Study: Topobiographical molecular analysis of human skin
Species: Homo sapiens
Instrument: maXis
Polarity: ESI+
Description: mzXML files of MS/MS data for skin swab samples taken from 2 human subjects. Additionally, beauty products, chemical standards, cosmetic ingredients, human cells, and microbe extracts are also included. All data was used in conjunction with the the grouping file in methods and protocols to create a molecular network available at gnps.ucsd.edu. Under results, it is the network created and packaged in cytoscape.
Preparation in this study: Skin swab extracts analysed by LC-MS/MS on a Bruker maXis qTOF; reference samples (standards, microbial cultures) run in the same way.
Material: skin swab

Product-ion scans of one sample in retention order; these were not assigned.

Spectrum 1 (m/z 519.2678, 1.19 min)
strong (>30%): 188.071 205.097
medium (5-30%): 118.063 132.082 144.079 145.086 146.060 147.059 159.095 170.061 189.073 206.101 207.107 337.099

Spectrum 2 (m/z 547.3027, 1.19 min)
strong (>30%): 188.069 205.097 206.101 337.103
medium (5-30%): 118.063 132.081 144.080 146.060 159.093 189.072 233.077 338.106 365.135 434.063

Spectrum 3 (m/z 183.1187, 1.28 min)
strong (>30%): 97.967 101.059 115.054 123.042 125.057 141.958 149.057 153.042 155.071 157.974 165.089 181.082
medium (5-30%): 144.986 159.972

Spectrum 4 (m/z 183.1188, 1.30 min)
strong (>30%): 97.970 111.036 111.080 119.082 123.045 123.080 125.059 126.968 141.958 156.058 159.967 165.054 165.084 170.056

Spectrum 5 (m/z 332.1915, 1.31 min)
strong (>30%): 149.060
medium (5-30%): 105.033 150.061 151.067 159.090
weak (<5%): 105.049 149.033 243.100 244.041 259.109 268.066 274.093 313.200 314.274

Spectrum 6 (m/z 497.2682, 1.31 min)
strong (>30%): 337.105
medium (5-30%): 167.067 183.100 334.100 338.107 365.128 411.141
weak (<5%): 162.076 164.928 256.960 261.107 324.084 366.148 460.304

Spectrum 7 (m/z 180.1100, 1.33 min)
strong (>30%): 118.044 122.034 126.053 143.106 144.108 151.064 159.085 159.967 170.064 171.084
medium (5-30%): 107.089 126.100 141.960 157.040

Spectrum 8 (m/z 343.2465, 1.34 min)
strong (>30%): 163.074 183.099
medium (5-30%): 105.033 184.102
weak (<5%): 106.034 143.109 164.080 165.083 185.103 223.074 260.994 274.063

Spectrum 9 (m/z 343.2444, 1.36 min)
strong (>30%): 105.034 163.074 183.098
medium (5-30%): 164.077 182.081 184.102
weak (<5%): 106.040 136.073 141.093 181.081 209.120 252.094 271.118 283.022

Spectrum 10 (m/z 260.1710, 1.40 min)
strong (>30%): 125.095 135.119 143.105 180.092 210.093 225.173 243.026 245.072 258.256
medium (5-30%): 88.073 144.065 171.032 185.153 189.096

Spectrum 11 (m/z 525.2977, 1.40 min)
strong (>30%): 365.136
medium (5-30%): 171.167 251.050 259.939 260.998 277.099 337.103 355.986 362.971 364.051 366.140 367.139 387.055 505.042

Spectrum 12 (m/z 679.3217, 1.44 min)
strong (>30%): 337.103 365.135
medium (5-30%): 277.722 338.111 339.112 366.138 367.146 546.106 600.029
weak (<5%): 188.978 207.098 255.026 519.228 637.267

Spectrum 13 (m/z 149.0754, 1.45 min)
strong (>30%): 105.032 132.007
medium (5-30%): 93.002 104.045 127.051

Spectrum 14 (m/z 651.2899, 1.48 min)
strong (>30%): 337.104 338.107
medium (5-30%): 339.107
weak (<5%): 167.955 309.124 338.171 359.046 361.159 404.976 427.206 439.098 492.115 549.638 559.324

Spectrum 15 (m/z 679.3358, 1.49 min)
strong (>30%): 337.104 365.135
medium (5-30%): 338.109 366.141
weak (<5%): 175.041 209.029 325.080 335.092 336.065 458.999 477.429 563.942 616.110 659.006

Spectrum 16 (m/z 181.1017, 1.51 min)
strong (>30%): 95.051 97.969 105.032 121.065 123.045 136.930 137.086 139.973 140.023 141.086 141.957 154.038 165.051 165.090

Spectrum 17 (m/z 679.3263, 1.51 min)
strong (>30%): 337.103 365.135
medium (5-30%): 338.108 366.139
weak (<5%): 116.945 150.066 351.931 361.060 364.818 364.985 367.144 417.047 464.082 505.967

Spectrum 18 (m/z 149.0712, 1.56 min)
strong (>30%): 105.034
medium (5-30%): 97.969 106.036 113.965 117.041 126.965 128.054 131.078 132.008 139.978 146.026

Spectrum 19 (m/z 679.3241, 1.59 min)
strong (>30%): 337.107 365.135
medium (5-30%): 338.109 366.139 367.141
weak (<5%): 240.023 291.096 337.169 424.888 515.628 534.157 580.573 605.756 643.985

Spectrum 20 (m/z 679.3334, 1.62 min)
strong (>30%): 337.104 365.136
medium (5-30%): 338.107 339.109 366.138
weak (<5%): 221.897 350.043 363.168 367.143 367.264 372.042 382.892 461.051 663.495

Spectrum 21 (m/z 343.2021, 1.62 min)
strong (>30%): 105.033 163.075
medium (5-30%): 106.036 164.079 183.096 185.117 211.097
weak (<5%): 129.854 236.980 267.029 274.007 287.120 309.247 341.106

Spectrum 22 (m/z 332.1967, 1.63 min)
strong (>30%): 105.033 149.060
medium (5-30%): 106.036 116.960 125.060 150.065 151.076 199.103 201.089 203.104 253.121 270.091 291.137 302.135

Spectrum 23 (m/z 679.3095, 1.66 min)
strong (>30%): 337.105 365.135
medium (5-30%): 338.106 339.117 366.139 367.139 400.260
weak (<5%): 277.089 338.164 342.098 348.107 559.046 560.636 672.461

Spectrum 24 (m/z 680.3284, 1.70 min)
strong (>30%): 337.103 365.136
medium (5-30%): 338.110 366.140
weak (<5%): 110.072 139.039 163.077 288.027 317.100 367.145 470.494 501.732 518.992 648.437

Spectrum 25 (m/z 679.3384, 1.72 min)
strong (>30%): 337.104 365.136 366.138
medium (5-30%): 110.074 181.053 229.044 261.004 308.083 338.108 340.119 361.083 462.106
weak (<5%): 324.951 494.959

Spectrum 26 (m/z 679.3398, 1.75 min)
strong (>30%): 337.104 365.136
medium (5-30%): 338.108 366.138 514.490 551.718
weak (<5%): 113.069 118.033 194.129 195.061 264.106 530.528 578.099 677.192

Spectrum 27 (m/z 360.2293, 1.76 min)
strong (>30%): 105.033 163.075
medium (5-30%): 156.088 163.112 164.078 259.087 289.091 317.202 340.236
weak (<5%): 106.035 269.171 291.116

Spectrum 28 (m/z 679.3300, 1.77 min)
strong (>30%): 337.103 365.136
medium (5-30%): 338.108 366.139
weak (<5%): 163.074 165.053 191.111 266.853 297.981 339.111 364.742 367.143 439.173 676.297

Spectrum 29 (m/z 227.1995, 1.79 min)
strong (>30%): 100.111 209.165 210.165 225.110
medium (5-30%): 97.989 105.035 111.046 133.029 133.100 149.061 180.144 186.959 192.071 209.095

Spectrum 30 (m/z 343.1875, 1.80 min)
strong (>30%): 105.033 163.074
medium (5-30%): 106.036 164.079
weak (<5%): 118.081 155.158 156.079 212.101 214.115 233.063 299.088 300.982 323.136 341.095

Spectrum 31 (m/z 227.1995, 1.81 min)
strong (>30%): 100.111 209.165 225.108
medium (5-30%): 105.032 109.104 110.072 135.082 140.046 142.956 149.060 168.048 188.037 200.083 210.166

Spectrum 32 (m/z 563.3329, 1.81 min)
strong (>30%): 249.158
medium (5-30%): 106.040 189.088 210.007 246.001 250.159 250.201 251.123 263.012 337.106 338.102 365.136 366.131 387.105

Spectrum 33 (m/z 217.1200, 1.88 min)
strong (>30%): 144.080
medium (5-30%): 101.061 124.048 143.071 144.056 145.084 145.115 153.025 155.068 179.062 183.101 188.071 197.009 215.024

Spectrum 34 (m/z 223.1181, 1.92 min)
strong (>30%): 111.052 116.067 117.074 131.007 152.045 166.985 180.029 182.962 191.056 195.114 198.139 204.099 205.120 207.100

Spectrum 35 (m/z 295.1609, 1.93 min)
strong (>30%): 147.018 166.087 224.115 252.994 257.148 259.103 279.132 280.108
medium (5-30%): 142.018 150.098 195.027 214.080 220.053 278.093

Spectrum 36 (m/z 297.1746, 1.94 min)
strong (>30%): 279.130 280.117
medium (5-30%): 123.052 152.032 169.058 194.044 195.043 211.067 221.086 251.135 252.115 257.246 262.104 281.120

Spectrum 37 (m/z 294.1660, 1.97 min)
strong (>30%): 276.123 285.127
medium (5-30%): 151.047 185.020 221.088 251.104 257.149 269.119 279.133 286.129
weak (<5%): 203.033 207.090 210.079 228.092

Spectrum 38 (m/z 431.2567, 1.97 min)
strong (>30%): 257.148 275.159
medium (5-30%): 111.081 128.104 129.063 130.050 147.078 183.044 201.055 219.064 233.077 258.155 276.164 314.062

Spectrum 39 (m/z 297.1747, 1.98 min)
strong (>30%): 151.046 169.059 211.068 279.131 280.114
medium (5-30%): 123.053 142.016 147.083 170.055 221.086 252.118 253.130 262.102 281.119

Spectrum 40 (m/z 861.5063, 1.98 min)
strong (>30%): 183.042 329.112 587.258 588.263
medium (5-30%): 201.054 221.040 225.049 268.095 271.095 275.162 331.088 356.074 373.108 589.262

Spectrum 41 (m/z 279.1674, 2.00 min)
strong (>30%): 162.021 262.109
medium (5-30%): 110.883 111.084 116.015 130.076 144.008 147.076 159.084 163.027 173.003 232.044 242.137 263.111

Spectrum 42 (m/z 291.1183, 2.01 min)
strong (>30%): 123.044 139.039
medium (5-30%): 124.047 140.042 147.044 165.054 207.065 249.077
weak (<5%): 111.044 115.052 119.050 151.039 163.039 273.077

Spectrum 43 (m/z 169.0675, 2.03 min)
strong (>30%): 109.028 141.054
medium (5-30%): 99.039 108.020 111.007 111.042 125.060 126.031 127.035 139.037 142.058 151.043 155.026 167.073

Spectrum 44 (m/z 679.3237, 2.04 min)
strong (>30%): 337.103 365.135
medium (5-30%): 181.048 338.112 366.139
weak (<5%): 178.106 195.036 235.019 254.052 260.012 270.016 282.009 338.076 514.098

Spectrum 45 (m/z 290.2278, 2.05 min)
strong (>30%): 97.068 107.045 123.045 133.084 139.039 144.013 145.049 147.048 200.038 204.003 225.154 226.164 252.208 271.170

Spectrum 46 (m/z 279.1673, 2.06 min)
strong (>30%): 162.021 262.110
medium (5-30%): 86.888 95.080 116.019 129.080 141.119 144.014 219.122 244.031 244.099 254.141 259.186 263.113

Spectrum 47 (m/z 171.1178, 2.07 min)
strong (>30%): 141.054 169.050
medium (5-30%): 109.027 109.063 110.032 111.008 121.050 125.059 126.031 127.113 142.058 151.039 152.109
weak (<5%): 159.058

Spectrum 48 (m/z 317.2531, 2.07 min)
strong (>30%): 149.060 171.099
medium (5-30%): 105.033 172.102
weak (<5%): 98.978 150.063 188.070 189.139 190.145 191.034 204.108 257.122 260.054 283.096

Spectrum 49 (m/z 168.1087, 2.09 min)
strong (>30%): 149.117
medium (5-30%): 96.994 111.009 117.090 131.104 141.060 150.121 151.072
weak (<5%): 91.055 112.044 132.061 133.019 148.075 161.093

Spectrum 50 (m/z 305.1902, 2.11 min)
strong (>30%): 137.060
medium (5-30%): 94.040 122.036 138.063 152.061 181.069
weak (<5%): 95.046 115.053 139.063 153.068 167.068 241.081 253.082 273.114

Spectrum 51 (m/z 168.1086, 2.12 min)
strong (>30%): 149.117
medium (5-30%): 96.062 105.072 107.050 112.043 117.090 118.095 121.054 131.108 134.125 139.072 150.116 151.123 151.847

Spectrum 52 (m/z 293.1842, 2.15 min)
strong (>30%): 162.022 179.048
medium (5-30%): 97.100 115.113 116.014 162.055 180.051 233.069
weak (<5%): 93.071 123.044 144.013 167.064 209.089 277.093

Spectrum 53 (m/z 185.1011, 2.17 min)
strong (>30%): 125.059 153.054 154.062
medium (5-30%): 111.044 155.067 170.057
weak (<5%): 97.968 109.028 110.036 123.043 126.064 138.033 139.041 141.958

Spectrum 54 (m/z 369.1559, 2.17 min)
strong (>30%): 149.060 171.097 182.976 201.015 223.098 236.072 251.180 252.088 257.183 284.150 294.092 295.088 299.019 366.135

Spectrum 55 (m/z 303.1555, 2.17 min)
strong (>30%): 137.060
medium (5-30%): 94.040 94.067 122.038 138.062 143.117 152.064 185.080 186.011 196.004 241.099 249.126 261.062 273.113

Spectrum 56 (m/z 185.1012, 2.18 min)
strong (>30%): 153.054 154.062
medium (5-30%): 125.059 141.091 170.060
weak (<5%): 110.037 111.043 123.085 126.063 139.038 149.091 155.063 157.089 183.099

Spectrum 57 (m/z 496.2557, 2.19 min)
strong (>30%): 153.052 185.081
medium (5-30%): 125.057 139.042 154.063 155.036 170.057 186.082 209.085 251.089 281.100 312.114 337.105 347.135

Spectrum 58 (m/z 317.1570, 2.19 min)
strong (>30%): 105.032 149.059 171.099 263.089
medium (5-30%): 131.055 150.064 151.063 170.057 185.079 251.092 281.100 286.109 299.111 317.153

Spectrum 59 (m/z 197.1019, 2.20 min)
strong (>30%): 125.059 151.040 179.070
medium (5-30%): 95.050 108.021 135.079 139.077 149.060 151.076 152.046 153.091 163.072 180.073 181.085

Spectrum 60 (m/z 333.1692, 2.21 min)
strong (>30%): 137.059 149.059 167.070
medium (5-30%): 94.041 105.032 122.036 123.044 138.062 150.062 168.072 169.067 188.071 283.095 303.121

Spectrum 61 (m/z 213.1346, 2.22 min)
strong (>30%): 163.076 167.069 195.102
medium (5-30%): 107.049 123.042 149.057 153.093 164.056 165.066 168.073 169.123 181.086 187.095 198.146

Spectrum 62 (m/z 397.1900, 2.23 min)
strong (>30%): 167.070 187.095 209.079 234.985 330.688 335.085 345.127 348.140 359.106
medium (5-30%): 118.061 171.035 183.105 267.107 346.153

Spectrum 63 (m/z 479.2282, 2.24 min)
strong (>30%): 185.081 194.056 209.081 227.091 281.101
medium (5-30%): 125.059 167.069 182.057 197.080 251.091 263.089 299.113 311.111 317.123

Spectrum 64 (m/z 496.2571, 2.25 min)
strong (>30%): 185.081
medium (5-30%): 115.038 125.058 133.050 153.053 154.062 186.084 194.056 209.081 227.092 281.101 299.111 317.124 347.135

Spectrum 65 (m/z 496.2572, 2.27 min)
strong (>30%): 185.081 227.093 281.101
medium (5-30%): 153.053 154.065 170.058 186.083 197.079 209.079 299.108 317.123 337.107 347.137 453.132

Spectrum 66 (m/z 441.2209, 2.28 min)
strong (>30%): 166.061 166.153 167.092 185.077 233.069 239.074 259.118 267.116 268.043 275.836 303.124 304.090 337.798 345.120

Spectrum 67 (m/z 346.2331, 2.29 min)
strong (>30%): 133.085 177.112 327.200 328.207
medium (5-30%): 105.033 163.074 164.079 185.080 221.137 239.149 247.124 283.173 301.057 330.206

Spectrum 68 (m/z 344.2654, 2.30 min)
strong (>30%): 105.033 133.086 163.075 327.200
medium (5-30%): 106.038 123.043 128.063 164.077 171.097 177.114 221.139 239.149 283.176 328.203

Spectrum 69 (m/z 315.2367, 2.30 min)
strong (>30%): 105.032 149.059
medium (5-30%): 106.035 150.062 219.057 219.134
weak (<5%): 173.134 177.088 179.108 190.098 226.113 243.072 267.058 305.152

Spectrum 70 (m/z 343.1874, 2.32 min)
strong (>30%): 105.034 163.075
medium (5-30%): 106.036 123.082 132.077 133.079 164.078 165.090 177.028 181.052 278.126 283.175 327.206 328.206

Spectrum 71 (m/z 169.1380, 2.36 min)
strong (>30%): 152.107
medium (5-30%): 109.104 110.061 124.111 125.097 134.098 141.054 147.065 153.110 159.067
weak (<5%): 110.097 119.085 137.057 139.072

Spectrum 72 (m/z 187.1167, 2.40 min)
strong (>30%): 123.080
medium (5-30%): 91.057 98.107 100.112 107.048 111.080 121.052 121.070 129.094 141.093 151.074 153.086 169.088 170.090

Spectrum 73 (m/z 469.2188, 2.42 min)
strong (>30%): 115.056 140.047 148.052 185.039 195.103 209.084 213.110 214.121 243.088 281.139 287.149 303.048 372.141 425.449

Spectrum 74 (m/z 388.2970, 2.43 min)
strong (>30%): 133.086 177.111 371.227
medium (5-30%): 134.090 178.116 207.138 221.135 265.165 283.176 327.202 372.230
weak (<5%): 222.143 309.163 315.678

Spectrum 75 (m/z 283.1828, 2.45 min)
strong (>30%): 125.098 165.126 196.078 265.140 266.191 281.135
medium (5-30%): 123.113 149.971 180.179 208.058 235.089 249.035 263.073 281.072

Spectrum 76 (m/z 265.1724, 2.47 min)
strong (>30%): 91.055 105.070 128.062 129.071 141.070 184.130 187.112 189.088 193.087 211.113 217.123 249.112
medium (5-30%): 155.107 193.139

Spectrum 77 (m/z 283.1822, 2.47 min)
strong (>30%): 98.974 251.083 265.142 281.132
medium (5-30%): 99.045 106.073 133.027 201.004 206.064 217.119 218.066 229.122 236.084 252.091

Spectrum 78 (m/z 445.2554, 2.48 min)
strong (>30%): 265.144
medium (5-30%): 247.133 266.147
weak (<5%): 193.084 211.111 217.123 235.133 248.135

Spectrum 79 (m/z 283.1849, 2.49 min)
strong (>30%): 251.084 265.142 281.135
medium (5-30%): 160.992 165.090 195.061 197.007 209.115 213.081 227.077 236.090 242.081 247.133 268.077

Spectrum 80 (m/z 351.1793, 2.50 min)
strong (>30%): 99.979 107.045 114.103 133.064 155.106 163.074 189.003 194.118 215.140 217.093 223.045 308.227 311.664 333.202

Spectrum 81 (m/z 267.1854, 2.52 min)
strong (>30%): 152.060 183.038 187.100 193.065 198.089 202.104 221.042 222.143 231.107 249.155 250.078 258.166 265.102 265.140

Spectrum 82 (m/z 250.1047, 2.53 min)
strong (>30%): 98.056 98.976 107.049 116.988 119.018 128.986 184.055 193.059 201.049 202.074 205.119 206.084 225.095 248.098

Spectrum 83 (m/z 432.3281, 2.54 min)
strong (>30%): 415.253
medium (5-30%): 133.086 177.113 221.139 327.202 371.227 416.257
weak (<5%): 107.050 134.090 239.147 265.165 283.174 303.087 417.258

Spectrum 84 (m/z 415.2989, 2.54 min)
strong (>30%): 133.086 177.113
medium (5-30%): 92.061 178.114 178.999 221.138 222.144 233.081 250.075 265.164 282.149 295.150 327.200 350.122

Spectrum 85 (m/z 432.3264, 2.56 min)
strong (>30%): 133.085 415.254
medium (5-30%): 177.111 221.142 283.172 327.202 371.232 397.247 416.258 430.209
weak (<5%): 105.078 105.112 117.091 279.069

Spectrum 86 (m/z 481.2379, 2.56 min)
strong (>30%): 137.060 297.109 315.124
medium (5-30%): 122.035 181.066 194.072 222.064 251.067 265.083 271.092 285.110 309.105 316.129 433.170

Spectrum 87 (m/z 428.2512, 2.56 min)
strong (>30%): 104.108 124.999 184.074
medium (5-30%): 148.068 175.005 187.108 219.139 225.106 257.074 272.078 348.111 360.113 415.253 422.191

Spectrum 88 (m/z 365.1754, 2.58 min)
strong (>30%): 234.123
medium (5-30%): 123.042 149.059 150.061 158.998 181.082 223.823 231.109 235.120 236.050 243.100 272.078 297.107 363.196

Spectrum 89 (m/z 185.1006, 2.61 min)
strong (>30%): 153.055 170.057
medium (5-30%): 111.046 112.014 123.042 123.073 125.059 127.038 138.028 154.060 155.031 155.069 163.944 171.060

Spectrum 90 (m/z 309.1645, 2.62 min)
strong (>30%): 111.044 119.059 125.108 143.091 149.009 155.101 169.062 169.100 175.146 229.092 230.053 234.084 293.148 307.151

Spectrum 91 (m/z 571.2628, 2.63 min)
strong (>30%): 153.052 181.050
medium (5-30%): 140.044 217.090 241.072 261.105 275.090 319.117 337.105 343.106 365.135 387.105 557.266 569.198
